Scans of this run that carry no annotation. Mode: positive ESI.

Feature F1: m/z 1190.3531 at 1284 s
5-30% at m/z 375.1062 525.4940 709.6971 769.5775 934.3940 1102.6256 1127.3247 1128.9840 1172.0217.
30-100% at m/z 670.9512 867.6611 919.7673 1105.3728 1144.9199 1147.7135 1165.5222 1172.7834.

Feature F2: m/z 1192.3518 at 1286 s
0-5% at m/z 878.6259.
5-30% at m/z 388.8734 489.3187 539.1500 737.6533 747.8661 770.4134 786.7357 798.6719 844.8331 870.4883 896.6307 907.8294 908.5027 910.4209 919.3335 928.6887 932.7311 960.2827 961.8622 1032.4558 1042.4071 1046.4269 1082.9603 1133.6785 1134.9564 1157.3124.
30-100% at m/z 768.7406 857.3141 1107.5319 1156.2876 1174.9702 1176.2849.

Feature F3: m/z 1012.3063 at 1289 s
0-5% at m/z 147.0669 292.1927 442.8899 519.1058 627.4637 675.2214 725.4476 900.9095.
5-30% at m/z 149.0452 207.0329 221.0839 223.0642 225.0430 266.9990 299.0619 311.1018 415.0370 429.0925.
30-100% at m/z 237.0800 281.0521 285.0107 341.0183 355.0708 359.0295.

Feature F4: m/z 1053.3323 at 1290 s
5-30% at m/z 355.1034 414.8940 465.2559 503.0190 670.3740 684.0176 713.5323 724.6328 728.3241 768.6956 770.6818 771.6187 788.6106 801.8616 814.6125 815.7842 820.5810 832.0781 834.7944 887.7777 892.3171 904.8072 910.7169 914.3885 977.8107 979.2141 981.8894 982.7906 990.5510 994.0042 994.7571 995.7338 1012.4596.
30-100% at m/z 735.1401 969.6202 1036.4111.

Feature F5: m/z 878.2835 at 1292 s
0-5% at m/z 311.0966 607.1494.
5-30% at m/z 237.0804 828.6646.
30-100% at m/z 829.3020.

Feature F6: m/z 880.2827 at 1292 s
0-5% at m/z 163.0609 207.0692 223.0642.
5-30% at m/z 238.0806 239.0765 311.0988.
30-100% at m/z 237.0800.

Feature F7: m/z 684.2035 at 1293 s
0-5% at m/z 167.0563 226.0443 282.0532 286.0114 295.1047 324.9883 357.0694 361.0279 415.0389 418.9974 431.0893 476.0064.
5-30% at m/z 147.0665 207.0336 222.0862 223.0653 225.0441 239.0963 267.0004 281.0528 285.0112 299.0633 343.0193 356.0724 360.0307 400.9867 401.9871 430.0915 475.0060.
30-100% at m/z 149.0457 221.0856 341.0196 342.0199 355.0719 359.0304 429.0909.

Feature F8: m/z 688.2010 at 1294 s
5-30% at m/z 147.0661 151.0418 222.0851 225.0439 226.0436 227.0398 239.0958 268.9972 281.0517 283.0493 285.0104 287.0077 301.0588 355.0709 356.0716 358.0688 359.0345 360.0303 362.0273 363.0249 402.9834 404.9827 430.0868 432.0889 433.0849.
30-100% at m/z 149.0452 221.0848 223.0812 341.0181 342.0192 343.0164 344.0168 345.0148 357.0686 361.0270 431.0874.

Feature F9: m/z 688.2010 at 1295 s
0-5% at m/z 221.0312 223.0465 340.9746 341.9891 345.0115 361.0209 447.1311 449.0826 654.9945 671.2312.
5-30% at m/z 343.0132 343.9810 355.0788 356.0514 357.0780 358.0592 359.0403 429.0786 430.1171.
30-100% at m/z 431.0999 432.0846 433.0624.

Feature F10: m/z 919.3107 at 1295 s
0-5% at m/z 469.6965 535.3283 635.5543 686.5315 771.3898 784.7884 788.4083 801.6690 824.6407 836.7911 842.7822 847.3042 856.4662 857.3054.
5-30% at m/z 309.3595 311.3551 492.4484 768.6718 769.9025 817.2118 818.7969 833.7682 835.2775 839.7236 845.5184 858.7153 859.6389 868.8370 879.9107 883.5140 900.5757 901.8159 902.7016.
30-100% at m/z 834.6539 860.7212 861.7034.

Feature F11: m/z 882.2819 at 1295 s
0-5% at m/z 207.0692 223.0658 241.0725 311.1000 312.0990 313.0960.
5-30% at m/z 163.0611 240.0781.
30-100% at m/z 237.0801 238.0807 239.0766.

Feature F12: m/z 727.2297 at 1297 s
5-30% at m/z 211.2362 295.1990 312.3357 313.3500 377.1734 409.1085 474.5098 475.4457 499.2599 516.4992 533.0009 546.7594 564.8472 581.2846 583.4583 585.2928 590.4074 597.6445 602.5018 639.3434 642.1089 666.2277 667.3702 684.6527 685.3976 690.8387 691.5106 696.6954 698.5536 700.2641 709.0176 709.6998.
30-100% at m/z 669.6512 683.4815 710.6225 718.0891.

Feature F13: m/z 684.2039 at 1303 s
0-5% at m/z 167.0556 209.0124 295.1042 324.9870 415.0391 418.9958 489.0556.
5-30% at m/z 147.0660 149.0452 207.0329 223.0644 225.0435 239.0956 266.9994 281.0520 285.0104 299.0624 400.9853 475.0048.
30-100% at m/z 221.0849 341.0187 355.0707 359.0294 429.0899.

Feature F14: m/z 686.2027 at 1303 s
5-30% at m/z 147.0662 151.0417 207.0326 222.0851 223.0798 226.0439 227.0399 239.0961 267.0002 281.0515 282.0523 283.0484 285.0111 286.0096 287.0092 299.0633 301.0583 360.0299 400.9867 401.9858 402.9830 429.0897 430.0901 477.0034.
30-100% at m/z 149.0452 221.0849 225.0434 341.0183 342.0193 343.0161 355.0705 356.0710 357.0688 359.0298 361.0275 431.0881.

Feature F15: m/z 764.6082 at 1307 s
5-30% at m/z 185.0358 186.0176.
30-100% at m/z 184.0737.

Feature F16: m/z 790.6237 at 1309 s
5-30% at m/z 184.9984 186.0423.
30-100% at m/z 184.0417.

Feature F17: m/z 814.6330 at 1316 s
0-5% at m/z 796.4697.
5-30% at m/z 754.5290 755.4983 814.6266.
30-100% at m/z 184.0261.

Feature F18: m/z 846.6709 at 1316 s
0-5% at m/z 101.0172 118.9956 146.9836 155.9941 168.2171 197.7972 251.2207 260.0293 410.9597 434.0910 530.3378 630.0922 655.6710 695.1771 742.9360 743.0104 750.1263 769.5469 787.5567 822.6596.
5-30% at m/z 184.0736 283.2623 309.2791 445.2726.
30-100% at m/z 504.3459 506.3617.

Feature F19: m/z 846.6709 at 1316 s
0-5% at m/z 184.0404 309.3319 505.5125 562.3791 624.1066 683.4443 684.5990 685.2036 705.6713 786.6765 808.1237 811.7289 816.3802 817.5645 826.7302.
5-30% at m/z 506.3676 758.0515 759.0549 787.6346 810.6609 828.7031 829.7480.
30-100% at m/z 504.4329 788.6400.

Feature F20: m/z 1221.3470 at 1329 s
0-5% at m/z 248.9623 268.2060 299.0739 325.0509 342.1322 343.2433 372.9248 647.9241 963.1442 972.8089 1108.5503 1137.1309 1169.7954 1184.9797 1202.8029.
5-30% at m/z 283.1052 341.0186 355.1398 356.1075 359.0983 429.0623 429.9065 431.1624 445.1052 503.2019 504.2391 505.2559 577.0840 652.2112 891.3243 964.4070 1129.8712 1170.5282 1171.3127.
30-100% at m/z 1186.3583 1187.3445.

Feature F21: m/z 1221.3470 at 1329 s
0-5% at m/z 267.0918 295.0692 298.9978 299.7428 325.9094 369.7448 415.1874 431.0851 577.1036 651.0759 652.0413 837.9745 922.4821 1134.6930 1195.6729.
5-30% at m/z 250.9525 281.1454 340.9878 342.1862 355.1632 356.0287 430.1288 444.9050 446.1000 503.0450 504.0842 578.0654 723.9089 816.1809 927.8629 1162.7224 1170.0156 1189.8944.
30-100% at m/z 429.0355 1185.5996 1186.3052.

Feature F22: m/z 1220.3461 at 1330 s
0-5% at m/z 265.0851 285.0219 299.1206 359.1345 429.6931 593.1498 651.1265 725.2775 873.5983 1070.1936 1134.5190 1135.6063 1157.7184 1162.8519 1182.8344 1202.3839 1205.4194.
5-30% at m/z 281.0123 340.9676 371.0070 445.0582 519.1334 576.8968 815.1558 1160.0533 1168.3104 1183.7413.
30-100% at m/z 355.0934 429.0745 503.0420 1184.4685 1185.1864.

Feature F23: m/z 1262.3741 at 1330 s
0-5% at m/z 1218.5953 1245.0446.
5-30% at m/z 613.2865 841.0103 891.1031 951.3681 952.1360 1041.1809 1147.7177 1149.9692 1178.2893 1199.8320 1203.9513 1209.7946 1233.8782.
30-100% at m/z 1175.1423.

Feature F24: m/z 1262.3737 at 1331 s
5-30% at m/z 832.8112 946.5285 1039.2123 1085.4382 1108.3927 1119.8123 1123.5936 1158.4530 1203.4371 1208.3254 1223.8340 1243.7853.
30-100% at m/z 942.4367 1005.6929 1086.1274 1099.7476 1174.0153 1177.0432 1178.4415 1209.4644 1220.2268.

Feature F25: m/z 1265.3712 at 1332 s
5-30% at m/z 375.0239 633.3676 817.6556 820.4098 1164.5903 1187.4418 1202.5687 1205.1322 1212.8954 1213.8666.
30-100% at m/z 377.2957 559.2726 611.2377 661.2795 922.1963 979.9605 995.6179 1077.2003 1120.9817 1151.5347 1165.8784 1175.8038 1177.1344 1206.0129 1207.2847 1230.7717.

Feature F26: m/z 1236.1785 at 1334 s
0-5% at m/z 624.7509 1025.4738 1026.3049 1065.8898 1112.9220 1189.2490 1205.1223 1221.2046.
5-30% at m/z 1099.1554 1099.9995 1114.0328 1128.9547 1187.1761 1201.3650 1202.1182 1203.5165 1204.1775 1219.2618.
30-100% at m/z 1130.0796 1188.1246 1220.0084.

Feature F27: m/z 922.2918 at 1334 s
0-5% at m/z 147.0652 207.0323 221.0833 240.8211 297.0824 355.9079 617.0844 631.5706 654.5482 777.5457 836.6138.
5-30% at m/z 146.9827 149.0453 223.0642 225.0435 266.9994 299.0618 359.0289 371.1019 415.0344 429.0892 653.5541.
30-100% at m/z 281.0514 285.0108 341.0190 355.0706.

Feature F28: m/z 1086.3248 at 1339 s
5-30% at m/z 281.0156 356.0392 518.3436 665.6328 698.5544 733.5540 772.5373 778.7855 819.2966 940.5453 954.3111 959.7310 1038.8898.
30-100% at m/z 359.2672 402.1469 504.1959 547.1185 739.7287 774.4408 791.5061 811.6601 845.7169 924.5941 990.4241 997.8509 1002.4777 1023.7238 1026.7961 1027.6600 1029.7057 1036.8994 1038.2114 1046.8995 1051.8882 1069.3649 1070.0724.

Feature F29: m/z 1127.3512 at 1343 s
5-30% at m/z 431.2714 449.2319 487.4164 506.4313 561.4652 591.1599 633.4841 695.5943 767.4415 823.5507 831.2335 834.6057 847.4851 870.7015 877.3649 958.6509 959.8521 965.3936 985.3668 1038.3754 1054.6075 1069.8346 1075.7050 1083.5970 1085.0745 1108.8667 1110.8354.
30-100% at m/z 509.1298 845.1118 1039.1949 1042.6222 1053.6638 1067.5739 1068.9034 1109.8522 1117.4176.

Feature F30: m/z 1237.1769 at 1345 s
0-5% at m/z 1026.1234 1027.1099 1096.8488 1117.1122 1131.2552 1157.1074 1177.8617 1201.8995 1205.9055 1222.2543.
5-30% at m/z 1100.2620 1115.1139 1130.6532 1203.0764 1204.4777 1220.1851.
30-100% at m/z 1101.1660 1189.0298 1205.1658 1221.2158.

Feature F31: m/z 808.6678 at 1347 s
0-5% at m/z 90.9075 95.9710 101.9956 125.0012 128.9905 152.1045 165.8445 244.8214 319.8854 388.6811 499.3474 508.3976 550.0244 585.1548.
5-30% at m/z 146.9818 186.0779 198.0896 262.2531 749.5676 790.4702.
30-100% at m/z 184.0737 185.0775 625.5757.

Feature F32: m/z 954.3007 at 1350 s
0-5% at m/z 163.0609 207.0694.
5-30% at m/z 223.0641 238.0804 239.0765 311.0986.
30-100% at m/z 237.0800.

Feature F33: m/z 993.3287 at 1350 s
0-5% at m/z 221.1691 682.9098 739.4680 743.1437 757.1680 771.0788 907.7402 908.7215 930.4680 932.8185 933.6380 934.5826 935.6529.
5-30% at m/z 817.0236 831.0577 974.9650 975.7971 976.6935.
30-100% at m/z 904.9930.

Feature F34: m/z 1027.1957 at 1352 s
5-30% at m/z 167.0562 222.0853 225.0436 239.0968 281.0516 299.0616 341.0183 344.9803 400.9854 401.9885 402.9841 460.9529 461.9507 462.9500 534.9716 535.9698 536.9713 594.9388 595.9407 610.9883 654.9055 655.9124 656.9033 668.9528 669.9534 670.9570 728.9240 743.9779 744.9781 818.9970.
30-100% at m/z 147.0661 149.0454 221.0851 596.9370 729.9271 730.9229.

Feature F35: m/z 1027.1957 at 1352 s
0-5% at m/z 906.1064.
5-30% at m/z 907.0684 994.4692 1010.5213 1011.1535.
30-100% at m/z 995.1479.

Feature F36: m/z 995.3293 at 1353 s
0-5% at m/z 466.4326 683.0870 696.9986 713.5668 727.5999 744.9673 773.2156 823.6914 827.8755 832.2124 862.4232 865.1917 879.8513 910.1257 910.7311 932.7729 937.7162 948.6322 959.7664 963.1330 976.9406 977.8852.
5-30% at m/z 221.1334 741.5149 742.6177 818.9557 830.9781 833.0737 905.4120 906.4247 908.2678 934.6670 936.7920.
30-100% at m/z 907.1149.

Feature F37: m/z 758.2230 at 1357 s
0-5% at m/z 209.0123 223.0644 295.1041 324.9879 460.9536 503.1091.
5-30% at m/z 147.0662 167.0561 207.0331 225.0437 239.0960 267.0000 285.0107 326.9668 344.9772 400.9861 429.0899 475.0058.
30-100% at m/z 149.0454 221.0851 281.0522 299.0626 341.0190 355.0711 359.0298 415.0381.

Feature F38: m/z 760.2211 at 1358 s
5-30% at m/z 147.0661 150.0444 151.0421 167.0559 207.0331 222.0855 223.0807 225.0435 239.0958 266.9988 285.0107 300.0629 301.0600 326.9660 344.9767 356.0722 357.0690 360.0305 361.0272 415.0382 416.0384 429.0898 430.0894 431.0878.
30-100% at m/z 149.0453 221.0850 281.0520 282.0526 283.0494 299.0625 341.0188 342.0194 343.0167 355.0710 359.0297 417.0362.

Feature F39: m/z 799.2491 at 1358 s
0-5% at m/z 125.0004.
30-100% at m/z 184.0737.

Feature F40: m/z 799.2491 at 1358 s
0-5% at m/z 184.9591 740.5400.
5-30% at m/z 547.3721 738.8284 739.6049 781.7345.
30-100% at m/z 184.0413.

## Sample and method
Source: Homo sapiens
Instrument: LTQ Velos ETD
Method: lipidomics LC-MS/MS positive mode
Material: cerebrospinal fluid
Clinical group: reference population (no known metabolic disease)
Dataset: Undiagnosed Disease Network Study Results, CSF lipidomics and metabolomics
